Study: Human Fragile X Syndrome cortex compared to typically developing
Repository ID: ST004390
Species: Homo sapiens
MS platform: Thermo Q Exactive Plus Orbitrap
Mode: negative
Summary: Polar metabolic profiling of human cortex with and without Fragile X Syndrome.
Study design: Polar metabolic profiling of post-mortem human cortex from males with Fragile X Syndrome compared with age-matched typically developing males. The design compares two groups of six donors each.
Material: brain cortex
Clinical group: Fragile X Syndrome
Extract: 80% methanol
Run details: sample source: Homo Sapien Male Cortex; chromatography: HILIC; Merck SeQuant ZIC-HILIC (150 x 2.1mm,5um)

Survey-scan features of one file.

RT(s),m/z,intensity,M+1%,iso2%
471,399.131,1.9e6,15,3
472,247.040,9.7e5,-,-
472,130.061,6.2e5,-,-
472,308.099,5.5e6,12,3
472,398.135,5.3e5,-,-
473,88.039,3.6e6,-,-
473,118.050,1.8e6,-,-
473,76.969,7.1e5,-,-
475,288.120,4.5e6,12,-
475,226.996,4.2e6,7,35
475,429.142,8.7e5,19,4
475,195.810,8.7e5,-,-
475,145.013,8.4e5,-,-
475,209.066,6.4e5,9,-
475,160.841,6.0e5,-,-
475,162.838,5.7e5,-,-
475,146.045,4.8e5,8,-
475,119.034,4.0e5,-,-
476,99.007,6.6e5,-,-
476,87.007,6.1e5,-,-
476,111.008,3.5e5,-,-
478,78.958,1.4e6,-,-
478,277.051,4.4e5,11,-
479,118.050,2.0e6,5,-
479,275.054,1.4e6,-,-
479,226.012,4.3e5,9,-
480,171.005,1.6e7,4,-
480,88.039,1.6e7,-,-
480,154.061,7.0e6,7,-
480,428.109,6.8e5,13,-
481,242.080,7.7e6,8,1
481,292.072,4.2e6,9,33
481,231.098,1.2e6,-,-
481,603.159,3.9e5,22,6
482,346.056,6.1e6,10,2
482,318.096,5.3e6,10,2
482,256.095,5.1e6,8,1
482,197.021,3.9e6,6,1
482,152.995,5.7e5,-,-
483,226.048,8.7e5,-,-
483,202.071,8.5e5,8,-
483,230.013,3.6e5,-,-
483,302.101,3.8e5,12,-
486,106.040,1.4e6,-,-
486,127.050,7.5e5,-,-
486,208.985,7.2e5,7,42
487,387.165,8.4e6,13,2
487,540.054,9.9e5,-,-
489,89.023,1.2e7,4,-
489,76.969,7.4e5,-,-
489,339.074,4.1e5,14,-
490,165.040,1.6e7,6,-
492,88.039,3.6e7,4,-
492,130.061,1.1e7,5,-
492,102.055,4.7e5,-,-
492,283.114,7.4e5,10,-
493,124.006,4.4e5,-,-
493,402.165,7.4e5,14,3
495,218.067,9.5e6,-,-
495,142.998,2.2e6,-,-
495,106.040,6.2e5,-,-
495,109.039,5.7e5,-,-
496,112.050,4.1e6,5,-
496,76.969,7.2e5,-,-
496,129.018,5.8e5,-,-
497,89.023,1.1e7,-,-
497,219.070,8.2e5,-,-
497,662.103,6.4e5,-,-
497,298.113,5.3e5,10,5
497,147.029,3.6e5,-,-
499,195.050,1.0e7,6,1
499,319.078,5.0e5,17,4
500,145.061,8.3e7,0,1
500,127.050,9.6e6,6,-
500,146.064,4.8e6,11,-
500,115.002,6.9e5,-,-
500,109.039,6.7e5,-,-
500,102.055,6.6e5,-,-
500,146.058,6.3e5,6,-
500,294.029,5.9e5,9,-
500,101.071,3.6e5,-,-
502,188.056,2.8e7,8,1
502,88.039,9.3e6,-,-
502,144.066,1.2e6,16,12
502,170.045,1.1e6,10,-
502,126.002,9.7e5,-,-
502,313.113,4.7e5,-,-
502,682.129,5.0e5,-,-
503,161.045,2.6e6,7,-
503,167.043,6.0e5,6,-
503,145.055,4.6e5,-,-
505,131.045,7.1e5,-,-
506,124.006,2.4e7,2,4
506,200.056,1.4e6,10,-
506,204.051,6.4e5,-,-
506,379.069,5.8e5,13,-
506,271.004,4.9e5,-,-
506,130.050,3.6e5,-,-
507,87.007,1.8e6,-,-
507,175.016,5.6e5,-,-
